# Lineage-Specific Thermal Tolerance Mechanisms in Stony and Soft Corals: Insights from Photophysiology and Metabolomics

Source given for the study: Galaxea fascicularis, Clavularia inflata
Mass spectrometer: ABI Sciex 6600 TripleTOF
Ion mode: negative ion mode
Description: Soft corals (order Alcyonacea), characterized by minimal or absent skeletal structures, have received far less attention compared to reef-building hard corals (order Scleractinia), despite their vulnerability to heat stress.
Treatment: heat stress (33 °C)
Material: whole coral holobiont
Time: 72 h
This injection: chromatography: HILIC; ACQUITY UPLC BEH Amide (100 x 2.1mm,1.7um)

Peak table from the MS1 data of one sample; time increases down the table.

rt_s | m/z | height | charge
606 | 93.009 | 5.5e6 | -
606 | 113.036 | 2.0e6 | -
607 | 79.030 | 1.0e7 | -
607 | 106.041 | 9.0e6 | -
607 | 126.970 | 8.4e6 | -
607 | 303.233 | 3.3e6 | 1
607 | 405.278 | 1.3e6 | 1
607 | 301.217 | 9.7e5 | -
607 | 412.249 | 7.8e5 | -
607 | 279.233 | 7.6e5 | -
607 | 403.262 | 5.0e5 | -
609 | 98.025 | 2.9e6 | 1
609 | 94.981 | 4.8e6 | -
609 | 120.031 | 5.4e5 | -
610 | 106.041 | 1.0e7 | -
610 | 135.020 | 1.0e7 | -
610 | 126.970 | 9.7e6 | -
611 | 93.009 | 7.9e6 | -
611 | 82.041 | 5.2e6 | -
611 | 116.025 | 4.8e6 | -
611 | 82.030 | 3.6e6 | -
611 | 86.000 | 2.9e6 | -
611 | 124.052 | 1.7e6 | -
611 | 94.030 | 6.0e5 | -
613 | 105.046 | 4.0e6 | 1
613 | 89.014 | 3.8e6 | -
613 | 119.061 | 8.0e5 | -
613 | 358.880 | 5.8e5 | -
613 | 134.036 | 1.9e6 | -
613 | 281.249 | 1.0e6 | -
613 | 279.233 | 1.0e6 | -
613 | 103.030 | 5.4e5 | -
613 | 256.236 | 5.3e5 | -
614 | 109.041 | 3.1e6 | -
614 | 93.046 | 9.1e5 | -
614 | 272.883 | 6.3e5 | -
614 | 300.968 | 5.0e5 | -
615 | 82.041 | 5.4e6 | 1
615 | 336.898 | 1.5e6 | 1
615 | 339.927 | 6.1e5 | -
615 | 257.925 | 5.8e5 | -
615 | 258.921 | 2.2e6 | -
615 | 276.932 | 1.2e6 | -
615 | 343.898 | 6.9e5 | -
616 | 95.025 | 2.7e6 | -
616 | 198.954 | 5.8e5 | -
617 | 99.020 | 8.1e6 | -
617 | 108.020 | 4.4e6 | -
617 | 76.970 | 3.7e6 | -
617 | 122.000 | 3.6e6 | -
617 | 86.000 | 3.1e6 | -
617 | 122.036 | 2.5e6 | -
617 | 95.980 | 5.6e5 | -
617 | 116.929 | 8.4e6 | -
617 | 81.046 | 1.0e6 | -
617 | 119.017 | 6.5e5 | -
618 | 109.004 | 5.0e6 | -
619 | 128.968 | 6.6e6 | -
620 | 100.999 | 2.3e6 | -
622 | 90.010 | 6.7e6 | -
622 | 103.015 | 4.8e6 | -
623 | 86.000 | 3.0e6 | -
623 | 93.009 | 8.7e6 | -
624 | 99.020 | 8.0e6 | -
625 | 122.000 | 6.4e6 | -
625 | 109.004 | 6.2e6 | -
625 | 121.004 | 3.6e6 | -
625 | 74.004 | 9.1e5 | -
625 | 90.010 | 9.3e6 | -
625 | 79.030 | 8.0e6 | -
625 | 134.000 | 6.8e6 | -
625 | 108.020 | 6.1e6 | -
626 | 135.945 | 1.0e7 | -
628 | 122.000 | 6.7e6 | -
628 | 107.036 | 2.5e6 | -
628 | 110.000 | 2.3e6 | -
629 | 128.968 | 9.6e6 | -
629 | 121.004 | 3.2e6 | -
629 | 377.804 | 1.1e6 | -
629 | 96.970 | 8.3e5 | -
630 | 109.004 | 6.2e6 | -
630 | 103.015 | 5.9e6 | -
630 | 137.941 | 4.4e6 | -
631 | 188.398 | 3.1e6 | -
632 | 110.940 | 3.7e6 | -
632 | 304.812 | 1.2e6 | -
632 | 139.938 | 7.2e5 | -
632 | 109.942 | 6.4e5 | -
632 | 79.030 | 7.4e6 | -
633 | 122.000 | 6.7e6 | -
633 | 305.820 | 6.9e5 | -
633 | 134.895 | 5.1e5 | -
634 | 136.943 | 2.7e6 | -
635 | 109.004 | 6.1e6 | -
635 | 184.938 | 5.8e5 | -
636 | 93.009 | 9.1e6 | -
638 | 128.968 | 8.6e6 | -
638 | 121.004 | 3.2e6 | -
638 | 109.041 | 2.4e6 | -
638 | 110.940 | 4.0e6 | -
638 | 112.015 | 3.4e6 | -
638 | 105.046 | 2.7e6 | -
640 | 109.041 | 2.6e6 | 1
641 | 82.041 | 4.8e6 | -
642 | 99.020 | 8.6e6 | -
642 | 112.015 | 3.4e6 | -
643 | 85.007 | 1.2e6 | -
644 | 122.000 | 5.1e6 | -
644 | 93.009 | 9.6e6 | -
644 | 105.046 | 2.6e6 | -
645 | 109.004 | 5.1e6 | -
646 | 122.000 | 5.7e6 | -
646 | 112.015 | 3.4e6 | -
646 | 79.030 | 9.7e6 | -
648 | 105.046 | 2.8e6 | -
648 | 128.968 | 7.2e6 | -
649 | 93.009 | 9.7e6 | -
649 | 109.041 | 2.7e6 | -
650 | 79.030 | 1.0e7 | -
650 | 87.020 | 9.6e6 | -
651 | 99.020 | 8.8e6 | -
651 | 95.025 | 2.6e6 | -
651 | 85.001 | 5.8e5 | -
652 | 82.041 | 4.6e6 | -
652 | 105.046 | 2.8e6 | -
654 | 79.030 | 9.4e6 | -
655 | 112.015 | 3.5e6 | -
656 | 105.046 | 2.9e6 | 1
658 | 93.009 | 9.2e6 | -
658 | 99.020 | 9.1e6 | -
658 | 103.015 | 7.1e6 | 1
658 | 82.041 | 4.7e6 | -
662 | 79.030 | 8.4e6 | -
662 | 82.030 | 3.6e6 | -
664 | 93.009 | 8.9e6 | -
664 | 82.041 | 4.4e6 | -
665 | 112.015 | 3.5e6 | -
666 | 99.020 | 8.9e6 | -
666 | 109.004 | 5.4e6 | -
668 | 85.006 | 1.7e6 | -
668 | 85.008 | 5.4e5 | -
668 | 128.968 | 8.1e6 | -
669 | 93.009 | 8.9e6 | -
669 | 82.041 | 4.3e6 | -
670 | 103.015 | 9.7e6 | -
671 | 85.001 | 5.8e5 | -
672 | 82.041 | 4.1e6 | -
672 | 121.004 | 3.2e6 | -
675 | 122.000 | 6.4e6 | -
675 | 109.004 | 5.5e6 | -
675 | 108.020 | 5.0e6 | -
675 | 105.046 | 2.5e6 | -
675 | 112.999 | 2.1e6 | -
676 | 128.968 | 9.5e6 | -
676 | 118.005 | 7.3e6 | -
678 | 109.004 | 5.9e6 | -
678 | 82.041 | 4.2e6 | 1
679 | 93.009 | 8.8e6 | -
682 | 103.015 | 9.5e6 | -
682 | 100.999 | 5.6e6 | -
685 | 109.004 | 5.8e6 | -
685 | 121.004 | 3.1e6 | -
688 | 103.015 | 1.0e7 | -
688 | 99.020 | 8.8e6 | -
688 | 117.929 | 2.4e6 | -
688 | 106.041 | 9.5e6 | -
688 | 90.010 | 6.8e6 | -
690 | 82.041 | 3.5e6 | -
690 | 75.009 | 1.8e6 | -
692 | 128.967 | 9.3e6 | -
692 | 122.000 | 7.0e6 | -
692 | 90.010 | 6.1e6 | -
693 | 93.009 | 8.0e6 | -
693 | 109.004 | 6.2e6 | -
695 | 85.001 | 5.3e5 | -
699 | 93.009 | 8.1e6 | -
699 | 112.015 | 3.1e6 | -
702 | 99.020 | 9.0e6 | -
702 | 90.010 | 7.1e6 | -
702 | 82.041 | 3.8e6 | -
702 | 106.041 | 9.8e6 | -
703 | 109.004 | 6.3e6 | -
704 | 128.968 | 9.4e6 | -
704 | 99.020 | 8.4e6 | -
706 | 112.015 | 3.1e6 | -
706 | 93.009 | 8.6e6 | -
709 | 93.009 | 8.5e6 | -
709 | 109.004 | 6.1e6 | -
709 | 85.006 | 1.6e6 | -
710 | 103.015 | 9.8e6 | -
710 | 108.021 | 4.0e6 | -
710 | 82.041 | 3.5e6 | -
714 | 109.004 | 5.9e6 | -
714 | 112.999 | 2.6e6 | -
715 | 109.004 | 6.3e6 | -
